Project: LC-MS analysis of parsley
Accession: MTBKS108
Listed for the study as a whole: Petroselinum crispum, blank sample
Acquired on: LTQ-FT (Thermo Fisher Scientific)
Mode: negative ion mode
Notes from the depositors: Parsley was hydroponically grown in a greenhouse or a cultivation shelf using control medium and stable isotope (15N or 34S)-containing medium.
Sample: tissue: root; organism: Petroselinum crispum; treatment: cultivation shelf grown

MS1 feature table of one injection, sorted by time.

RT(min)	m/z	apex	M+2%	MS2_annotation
13.85	765.241	4.3e5	-
13.85	841.247	1.5e5	-
13.85	325.041	1.4e5	-
13.85	1123.343	1.2e5	-
13.85	679.194	1.1e5	-
13.85	607.173	9.5e4	-
13.85	385.099	8.9e4	-
13.88	619.172	7.4e5	-
13.88	523.153	3.6e5	-
13.88	261.073	2.0e5	-
13.88	611.144	2.0e5	7
13.88	337.077	2.0e5	-
13.88	643.173	1.6e5	-
13.88	437.105	1.6e5	-
13.88	603.189	1.6e5	80
13.88	689.189	1.4e5	-
13.88	568.157	1.4e5	-
13.88	599.158	1.2e5	-
13.88	267.036	1.0e5	-
13.88	695.188	7.6e4	-
13.91	645.199	9.0e5	4
13.91	559.151	2.0e5	-
13.91	887.288	1.7e5	-
13.91	690.203	1.5e5	-
13.91	395.094	1.4e5	-
13.91	811.236	1.1e5	-
13.91	1027.300	8.6e4	-
13.91	1003.300	7.8e4	-
13.95	517.140	2.1e6	2
13.95	767.245	1.4e6	6
13.95	383.119	2.3e5	-
13.99	725.235	5.5e5	6
14.09	475.130	9.2e5	2
14.19	387.114	1.1e5	-
14.27	203.019	1.2e5	-
14.31	545.135	1.3e6	2
14.31	407.046	5.0e5	2
14.31	203.020	1.2e5	-
14.31	445.003	8.4e4	7
14.42	403.015	1.9e5	-
14.45	541.104	1.5e6	-
14.48	398.984	3.2e5	-
14.48	198.988	2.3e5	2
14.48	198.988	2.1e5	2
14.48	779.055	1.3e5	6
14.48	436.940	1.2e5	8
14.48	569.136	1.1e5	5
14.58	542.108	2.4e5	4
14.62	198.989	1.4e5	-
14.66	428.971	8.1e4	9
14.77	391.015	3.5e5	3
14.81	191.019	2.1e5	-
14.85	191.020	2.1e5	3
14.92	191.019	2.9e5	2
14.99	191.020	2.8e5	2
14.99	191.020	2.6e5	2
15.02	383.046	2.0e5	3
15.17	533.135	3.7e5	4
15.21	421.002	1.9e5	7
15.21	763.118	7.5e4	-
15.41	191.020	8.1e4	-
15.81	387.114	9.1e4	3
16.27	475.130	2.8e5	2
17.53	257.078	1.0e5	2
17.94	470.151	2.8e5	-
18.49	387.114	2.2e5	1
19.96	385.135	2.7e5	1
20.08	619.172	2.0e5	-
20.08	261.073	1.1e5	-
20.12	498.103	1.9e5	-
20.12	191.019	1.8e5	2
20.12	453.099	1.7e5	-
20.12	854.128	1.1e5	7
20.12	811.199	1.1e5	-
20.16	191.019	2.4e5	2
20.16	383.046	2.1e5	2
20.16	511.105	9.9e4	-
20.16	619.136	8.6e4	-
20.20	191.020	1.9e5	2
20.71	469.156	1.8e5	1
20.84	385.135	2.0e6	1
20.87	339.129	3.2e5	-
20.87	611.145	1.2e5	8
21.05	723.255	2.0e6	5
21.05	767.246	4.6e5	6
21.09	383.119	8.7e5	2
21.12	512.162	2.8e5	2
21.15	725.236	8.9e4	6
21.15	253.093	8.0e4	-
21.19	470.152	1.8e5	2
21.22	257.078	1.2e5	-
21.25	468.172	4.1e6	1
21.25	336.130	1.9e5	-
21.31	253.093	1.1e5	-
21.42	539.125	8.4e5	3
22.63	457.156	1.5e5	1
23.64	415.145	3.4e5	2
23.67	487.166	1.8e5	2
24.64	536.112	2.5e5	7
24.64	477.125	1.3e5	1
24.67	479.091	3.9e5	7
24.81	817.261	2.1e5	10
24.88	385.135	1.1e7	1
24.88	339.129	2.1e6	1
24.88	725.272	5.3e5	7
24.88	468.172	1.3e5	-
24.91	455.141	3.9e5	2
24.91	402.125	1.8e5	-
25.15	737.271	1.2e5	7
25.35	397.135	5.7e5	1
25.35	423.261	7.6e4	-
25.91	479.091	4.2e5	7
25.95	385.135	2.2e5	2
25.95	339.130	8.1e4	-
26.10	536.112	4.1e5	7
26.21	397.135	7.2e5	1
26.21	795.277	8.5e4	7
26.25	477.125	2.6e5	2
27.18	455.140	1.9e5	2
27.51	469.119	7.6e5	2
27.51	425.130	9.3e4	-
27.66	823.272	2.0e5	9
27.69	399.150	2.2e6	1
27.69	471.172	2.0e5	-
27.73	353.145	3.7e5	2
27.77	647.240	3.5e5	5
27.77	809.293	1.2e5	10
27.80	455.140	1.3e5	-
28.02	423.060	1.9e5	4
28.09	399.150	4.1e6	1
28.09	353.145	6.7e5	1
28.09	471.172	3.3e5	2
28.09	416.141	2.0e5	3
28.09	482.188	8.7e4	-
28.12	469.120	3.5e5	2
28.12	823.272	2.4e5	9
28.30	347.098	1.6e5	2
28.50	479.141	1.2e5	-
28.58	727.230	2.9e5	6
28.58	614.293	2.4e5	3
28.66	587.182	2.8e6	4
28.66	293.088	2.1e5	-
28.66	249.098	1.6e5	1
28.82	423.060	1.2e5	4
29.02	249.098	1.3e5	-
29.10	587.182	2.2e6	4
29.10	727.229	4.4e5	6
29.10	293.088	1.6e5	-
29.14	647.240	2.0e5	4
29.14	479.141	1.4e5	-
29.18	399.151	7.8e4	2
29.30	513.182	1.1e5	3
29.63	513.182	1.1e5	-
29.74	477.124	3.9e5	2
29.74	431.119	2.2e5	2
29.78	650.229	1.7e5	6
29.90	437.214	1.6e5	1
30.09	477.124	4.5e5	1
30.09	431.119	2.6e5	2
30.09	863.246	7.9e4	11
30.36	475.145	1.5e5	2
30.59	659.182	1.7e5	5
30.59	741.245	1.3e5	8
30.71	475.145	1.2e5	-
30.93	411.150	7.1e5	1
30.93	741.245	1.8e5	6
30.93	823.308	7.9e4	8
30.97	375.093	4.2e5	1
30.97	659.182	2.4e5	5
30.97	329.088	1.9e5	2
31.00	473.187	1.0e5	2
31.20	483.135	1.7e5	2
31.20	533.151	1.0e5	3
31.24	461.130	9.6e4	-
31.61	563.125	2.4e5	3
31.78	485.006	7.7e4	8
31.82	445.135	1.1e5	-
31.98	393.176	8.5e4	-
32.27	501.125	1.1e5	2
32.40	423.150	2.2e5	-
33.04	467.050	1.1e5	4
33.16	507.135	2.9e5	-
33.16	461.130	1.2e5	2
33.28	591.193	1.7e5	3
33.28	477.161	1.5e5	2
33.28	431.156	1.2e5	1
33.78	414.104	8.9e5	1
34.02	519.135	3.0e5	3
34.02	443.192	8.5e4	-
34.06	965.277	9.1e4	14
34.12	860.247	1.4e5	12
34.15	445.135	1.8e6	1
34.15	891.276	3.8e5	9
34.15	965.314	1.0e5	13
34.22	813.303	1.3e5	10
34.29	413.166	3.2e5	2
34.36	565.177	6.7e5	3
34.43	727.208	1.0e5	-
34.51	299.077	7.8e4	-
34.55	663.213	6.9e5	4
34.77	727.208	1.4e5	-
34.84	417.103	7.6e5	2
34.84	323.135	8.4e4	-
34.88	299.077	3.2e5	2
34.88	599.161	2.4e5	4
35.20	665.229	2.4e6	4
35.42	713.230	7.7e4	-
35.53	293.124	9.3e4	2
35.56	425.166	5.1e5	2
35.56	379.161	9.1e4	-
35.60	663.213	5.9e5	-
35.60	461.166	8.9e4	-
35.90	515.234	9.1e4	-
36.06	457.135	4.7e5	1
36.15	325.093	2.3e5	1
36.15	371.098	1.9e5	-
36.15	651.192	1.8e5	6
36.15	677.193	7.7e4	9
36.19	609.146	1.4e5	5
36.26	483.208	4.8e5	2	C23H28FN8OS-
36.29	749.214	1.3e5	-
36.33	663.214	1.4e5	6
36.48	497.187	8.1e4	2
36.56	583.203	1.1e5	3
36.64	685.161	1.7e5	6
36.64	639.156	8.6e4	6
36.82	751.229	3.7e5	7
36.89	593.150	9.6e5	3
37.03	507.208	3.2e5	-
37.17	519.172	1.6e5	3
37.27	447.150	1.7e6	1
37.27	401.145	4.1e5	2
37.27	763.248	1.9e5	6
37.27	464.141	7.9e4	-
37.38	749.214	2.3e5	-
37.45	517.156	3.1e5	3
37.61	361.096	1.9e5	4
37.61	509.224	1.2e5	3
37.65	459.151	2.2e5	1
37.65	559.167	7.6e4	-
37.69	583.202	1.5e6	3
37.69	515.141	1.4e5	-
37.69	695.146	8.0e4	8
37.80	771.198	2.7e5	8
37.84	741.245	5.3e5	5
37.96	547.167	2.4e5	4
38.02	361.150	7.9e4	-
38.14	421.136	1.2e5	-
38.18	725.157	1.4e5	7
38.18	511.240	8.8e4	3
38.21	551.177	3.3e5	3
38.25	503.177	4.1e5	2
38.51	501.161	2.4e5	2
38.55	611.162	7.5e4	5
38.59	377.182	1.4e5	-
38.67	431.192	1.5e5	2
38.67	371.098	9.5e4	-
38.89	507.208	2.6e5	2
38.93	531.135	4.0e5	2
38.97	695.146	1.8e5	7
39.01	509.224	7.6e4	4
39.42	695.218	2.1e6	5
39.53	781.241	1.2e5	8
39.59	509.224	2.2e5	2
39.62	569.209	1.3e5	4
39.66	503.177	1.3e5	3
39.69	519.172	4.1e5	3
39.69	565.177	3.9e5	2
39.73	553.192	4.5e6	3
39.73	581.151	4.9e5	4
39.73	636.230	9.8e4	-
39.73	1061.390	9.2e4	21
39.76	627.156	5.4e5	4
39.80	895.289	1.4e5	12
39.80	573.219	1.0e5	6
39.80	397.187	9.2e4	-
39.90	543.136	1.5e5	-
40.04	549.182	3.6e5	9
40.04	573.183	1.1e5	4
40.08	781.240	5.4e5	8
40.08	501.209	1.7e5	3
40.12	521.166	4.5e5	2	C25H29O12-
40.19	589.177	1.4e5	-
40.19	361.150	9.3e4	-
40.30	709.198	1.4e5	7
40.30	583.130	8.0e4	4
40.45	559.167	8.0e4	-
40.53	811.193	2.3e5	8
40.53	587.162	1.8e5	-
40.65	637.177	9.0e4	7
40.68	267.087	1.2e5	-
40.72	411.093	9.2e4	-
40.72	851.262	8.0e4	12
40.76	629.172	2.1e5	5
40.76	583.167	1.6e5	3
40.76	613.214	8.6e4	5
40.83	461.166	1.0e5	-
40.95	509.224	1.3e5	2
41.05	439.182	1.0e5	-
41.20	579.192	3.4e6	3
41.20	905.292	8.1e5	10
41.20	371.135	1.6e5	-
41.20	533.188	1.2e5	-
41.20	1067.385	1.1e5	13
41.28	371.098	9.1e5	1
41.28	743.204	2.3e5	8
41.31	895.325	9.4e4	12
41.35	569.224	2.7e5	4
41.35	511.240	1.5e5	-
41.35	523.219	1.1e5	-
41.35	653.172	8.7e4	7
41.38	861.267	7.7e4	8
41.45	507.208	3.4e5	2
41.45	633.167	2.7e5	-
41.51	535.167	4.2e5	3
41.51	489.161	3.1e5	2
41.51	771.235	1.4e5	8
41.51	509.224	1.1e5	-
41.55	281.067	1.4e5	-
41.59	525.161	2.8e5	2
41.65	493.193	1.6e5	-
41.72	523.203	1.6e5	4
41.72	469.135	1.5e5	-
41.75	505.193	8.8e4	-
41.86	325.093	1.6e5	-
41.86	743.277	8.9e4	8
41.89	597.182	5.0e5	4
41.89	781.219	4.9e5	7
41.89	419.192	1.7e5	2
41.89	417.177	1.5e5	-
41.93	589.177	7.6e4	-
42.00	581.187	2.0e5	4
42.00	521.130	9.4e4	3
42.00	595.167	8.0e4	-
42.03	531.172	1.7e5	-
42.03	567.135	1.3e5	4
42.03	471.151	1.0e5	-
42.14	607.130	4.9e5	4
42.32	553.193	1.1e5	4
42.40	493.135	2.0e5	3
42.44	511.239	6.9e5	2
42.44	539.140	5.2e5	3
42.44	465.234	8.7e4	-
42.54	507.208	2.7e5	-
42.54	729.224	2.3e5	7
42.57	543.172	1.2e5	3
42.63	725.193	2.4e5	8
42.63	771.199	1.1e5	6
42.70	385.114	1.7e5	2
42.77	587.198	1.9e5	4
42.77	387.093	1.2e5	-
42.81	589.177	3.8e5	-
42.85	1109.375	9.0e4	16
42.85	907.290	8.0e4	17
42.89	582.183	1.0e5	-
42.89	625.308	7.6e4	-
42.93	565.192	7.2e6	4
42.93	1085.390	1.1e6	20
42.93	648.230	1.7e5	4
42.97	1139.384	8.8e5	19
43.01	619.188	3.0e6	4
43.01	1239.388	2.1e5	19
43.01	575.199	1.1e5	7
43.01	413.146	7.5e4	-
43.13	803.241	9.2e4	12
43.16	421.081	8.4e4	-
43.20	639.156	8.7e4	4
43.43	741.188	3.7e5	6
43.43	695.183	8.5e4	-
43.51	619.187	3.6e6	-
43.51	1239.386	4.0e5	17
43.51	621.202	1.7e5	5
43.54	275.067	2.0e5	-
43.54	687.229	1.2e5	-
43.54	575.198	1.2e5	4
43.58	877.277	4.0e5	10
43.62	895.262	8.0e5	9
43.65	1107.348	1.8e5	21
43.65	535.182	8.3e4	-
43.69	275.067	1.1e6	-
43.69	581.188	8.0e4	-
43.73	509.224	3.1e5	2
43.73	811.257	1.3e5	10
43.73	683.209	1.2e5	7
43.76	739.293	3.2e5	8
43.79	275.067	1.3e6	-
43.85	669.203	3.3e5	7
43.85	945.278	2.6e5	12
43.85	809.241	2.2e5	7
43.85	579.172	1.5e5	-
43.85	203.083	8.4e4	-
43.89	551.141	2.5e6	3
43.89	275.067	1.5e6	-
44.10	567.135	5.8e5	4
44.24	675.177	1.9e5	6
44.57	451.124	4.0e5	1
44.57	497.130	2.0e5	2
44.61	629.172	1.4e5	5
44.72	607.167	2.4e5	5
44.75	541.156	8.7e4	-
